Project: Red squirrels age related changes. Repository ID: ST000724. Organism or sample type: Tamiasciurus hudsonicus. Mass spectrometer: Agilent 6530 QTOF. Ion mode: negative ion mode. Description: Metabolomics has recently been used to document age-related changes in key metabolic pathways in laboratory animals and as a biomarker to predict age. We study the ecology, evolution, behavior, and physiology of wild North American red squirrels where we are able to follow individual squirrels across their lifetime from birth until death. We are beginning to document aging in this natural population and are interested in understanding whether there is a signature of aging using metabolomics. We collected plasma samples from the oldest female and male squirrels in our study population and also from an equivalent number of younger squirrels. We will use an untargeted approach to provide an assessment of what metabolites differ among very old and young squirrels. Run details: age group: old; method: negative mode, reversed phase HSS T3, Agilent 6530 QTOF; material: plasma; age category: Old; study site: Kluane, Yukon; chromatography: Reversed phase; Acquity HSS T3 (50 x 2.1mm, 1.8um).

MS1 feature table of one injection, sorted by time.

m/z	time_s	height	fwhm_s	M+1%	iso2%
473.274	1276	1.3e3	7	-	-
241.180	1277	4.5e3	4	17	-
317.212	1277	3.4e3	8	23	-
351.230	1277	6.8e3	4	28	36
584.357	1277	4.2e3	5	33	8
307.190	1278	4.6e3	4	14	-
383.241	1278	2.4e3	5	-	-
229.181	1278	5.8e3	5	21	-
333.205	1278	3.3e3	4	21	-
387.311	1279	2.4e3	4	31	-
319.192	1279	1.5e3	5	-	-
364.226	1280	1.9e3	4	-	-
323.109	1280	1.5e3	9	-	-
160.842	1281	1.7e3	27	-	-
162.839	1281	1.6e3	19	-	-
425.248	1281	1.6e3	3	31	-
497.343	1281	1.5e3	4	-	-
221.946	1281	1.4e3	30	-	-
509.280	1281	1.4e3	10	-	-
457.261	1281	1.4e3	5	-	-
174.955	1283	6.5e3	37	-	-
329.231	1283	2.3e3	5	-	-
333.136	1283	4.0e3	14	-	-
329.234	1283	1.9e3	4	-	-
140.986	1283	1.4e3	30	-	-
311.220	1283	1.3e3	5	-	-
267.147	1284	6.2e3	14	14	-
180.972	1284	2.1e3	30	-	-
323.107	1284	1.5e3	18	-	-
134.864	1284	1.3e3	6	-	-
512.300	1285	8.0e3	4	26	9
485.260	1285	6.1e3	14	-	-
536.299	1285	2.4e3	5	33	-
459.316	1285	1.7e3	2	-	-
502.273	1285	1.6e3	4	-	-
486.264	1286	2.0e3	13	-	-
593.370	1287	5.6e3	4	39	22
269.212	1287	5.3e3	4	22	-
136.991	1287	1.3e3	5	-	-
267.193	1287	5.3e3	3	22	-
465.317	1287	1.4e3	5	28	-
331.204	1288	3.7e3	4	-	-
363.215	1288	3.2e3	4	36	-
373.258	1288	1.5e3	5	-	-
475.294	1288	3.0e3	7	-	-
449.324	1288	1.6e3	4	27	-
625.359	1289	2.4e3	9	-	-
242.944	1289	2.0e3	35	-	-
501.299	1290	3.5e3	4	31	-
288.620	1290	3.6e3	39	-	-
405.262	1290	1.8e3	14	-	-
319.224	1290	1.5e3	8	26	-
319.227	1291	1.4e3	7	27	-
637.358	1292	4.9e3	4	41	14
451.306	1292	3.3e3	6	34	17
283.228	1292	3.0e3	7	-	-
387.240	1292	2.8e3	5	-	-
299.223	1292	2.8e3	4	28	-
339.216	1292	2.2e3	8	-	-
307.201	1292	1.6e3	10	-	-
647.382	1292	1.4e3	4	49	-
469.364	1293	7.3e3	3	34	-
276.160	1293	2.8e3	4	-	-
311.221	1293	1.8e3	8	-	-
536.299	1293	1.4e3	3	-	-
383.185	1294	4.6e3	4	19	-
343.250	1294	1.8e3	4	-	-
373.156	1294	1.7e3	4	-	-
410.195	1294	1.7e3	7	66	-
459.312	1294	1.6e3	10	41	-
317.209	1294	1.6e3	5	-	-
461.280	1294	1.4e3	4	-	-
269.212	1294	4.2e3	4	-	-
775.389	1294	2.8e3	8	53	19
281.247	1294	1.9e3	4	-	-
110.976	1295	1.9e3	54	-	-
132.943	1295	1.4e3	5	-	-
363.215	1296	9.0e3	4	21	-
331.204	1296	8.8e3	4	24	40
477.321	1296	4.7e3	4	32	-
467.294	1296	3.7e3	4	27	-
353.188	1296	3.0e3	3	-	-
431.204	1296	2.1e3	4	-	-
378.263	1296	2.0e3	12	-	-
378.150	1296	2.0e3	4	-	-
420.094	1296	1.9e3	4	-	-
414.128	1296	1.6e3	4	-	-
421.170	1296	1.3e3	4	-	-
405.266	1296	2.6e3	3	36	-
378.154	1296	1.4e3	5	-	-
555.427	1298	1.9e3	3	45	-
523.326	1298	1.7e3	4	-	-
570.258	1298	2.4e3	4	-	-
580.287	1299	5.3e3	4	28	-
431.276	1299	3.3e3	4	-	-
129.937	1299	2.2e3	21	-	-
136.892	1299	1.9e3	47	-	-
395.248	1299	1.7e3	5	-	-
452.281	1299	1.6e3	4	-	-
648.275	1299	1.5e3	7	42	-
584.235	1299	1.4e3	5	-	-
525.343	1299	8.2e3	4	34	10
484.304	1299	3.6e3	4	-	-
515.312	1300	3.3e3	4	-	-
173.926	1300	2.4e3	20	-	-
455.246	1300	1.5e3	9	-	-
475.292	1300	3.1e3	6	47	-
164.926	1300	1.9e3	28	-	-
317.212	1301	1.6e3	5	-	-
424.251	1301	1.3e3	3	-	-
267.154	1302	1.3e3	4	-	-
431.280	1302	7.3e3	3	30	-
394.146	1302	2.9e3	3	-	-
199.171	1302	2.7e3	4	-	-
391.166	1302	2.1e3	4	-	-
436.092	1302	1.6e3	4	-	-
828.539	1303	7.2e3	3	48	16
437.290	1303	5.4e3	4	26	-
630.303	1303	3.6e3	4	41	-
395.172	1303	2.9e3	4	-	-
347.201	1303	2.2e3	3	23	-
667.418	1303	1.9e3	2	-	-
850.519	1303	1.6e3	3	64	-
433.128	1303	1.5e3	4	-	-
337.099	1303	1.5e3	4	-	-
634.247	1303	1.3e3	5	50	-
335.103	1303	4.5e3	5	-	-
335.221	1303	2.7e3	8	-	-
269.211	1303	2.5e3	9	-	-
794.462	1303	2.2e3	2	46	-
279.158	1303	1.9e3	4	-	-
469.184	1303	1.4e3	4	-	-
620.276	1303	1.3e3	4	-	-
405.263	1304	2.2e3	5	31	-
699.444	1304	1.7e3	3	50	-
447.310	1304	2.3e3	3	36	-
401.231	1305	5.0e3	3	-	-
611.377	1305	1.4e3	4	-	-
223.170	1305	3.0e3	3	-	-
433.293	1305	2.3e3	6	-	-
525.337	1305	1.4e3	6	49	-
378.266	1306	2.0e3	7	-	-
132.940	1306	1.7e3	21	-	-
407.280	1306	5.6e3	4	28	-
583.162	1306	2.6e3	3	45	-
299.223	1307	7.5e3	3	17	-
396.216	1307	1.6e3	8	45	-
606.305	1307	1.4e3	6	-	-
134.864	1307	1.3e3	5	-	-
369.233	1307	1.6e3	10	-	-
527.263	1308	2.2e3	3	-	-
431.292	1308	2.1e3	3	-	-
117.928	1308	2.0e3	36	-	-
495.289	1308	1.6e3	5	33	44
459.273	1308	7.8e3	4	34	-
449.247	1308	4.1e3	3	31	-
783.578	1308	3.2e3	2	-	-
505.316	1308	2.3e3	5	39	-
423.273	1308	1.3e3	3	-	-
298.156	1309	3.2e3	21	-	-
211.171	1309	2.0e3	4	-	-
355.204	1309	3.9e3	5	22	41
770.534	1309	1.7e3	2	-	-
446.229	1310	4.2e3	4	28	14
479.334	1310	2.4e3	4	-	-
433.221	1310	2.4e3	9	28	-
436.200	1310	2.4e3	3	-	-
478.167	1310	2.2e3	3	37	-
380.167	1310	2.2e3	5	37	-
557.444	1310	1.8e3	3	39	-
757.488	1310	1.5e3	2	43	-
623.379	1310	1.5e3	4	-	-
482.293	1310	8.5e3	11	47	14
586.315	1310	5.3e3	4	46	-
465.320	1310	5.2e3	3	41	20
359.221	1310	4.9e3	3	-	-
293.248	1310	4.4e3	3	-	-
455.290	1310	3.8e3	3	37	-
550.315	1310	3.8e3	4	-	-
245.175	1310	3.0e3	3	-	-
477.319	1310	2.6e3	3	-	-
373.216	1310	2.6e3	3	-	-
335.146	1310	2.5e3	3	-	-
257.130	1310	2.3e3	4	-	-
551.310	1310	1.5e3	4	-	-
267.158	1311	8.0e3	3	-	-
299.097	1311	7.6e3	3	29	-
318.069	1311	6.6e3	3	-	-
716.490	1311	4.3e3	3	37	-
328.100	1311	4.2e3	4	-	-
320.068	1311	2.3e3	4	-	-
421.327	1311	2.3e3	2	-	-
387.266	1311	1.6e3	6	-	-
347.102	1311	1.5e3	4	-	-
908.601	1311	1.4e3	5	-	-
895.559	1311	5.2e3	3	49	20
854.555	1311	4.4e3	3	56	20
556.319	1311	2.7e3	3	-	-
419.167	1311	2.0e3	4	-	-
283.229	1311	1.7e3	5	-	-
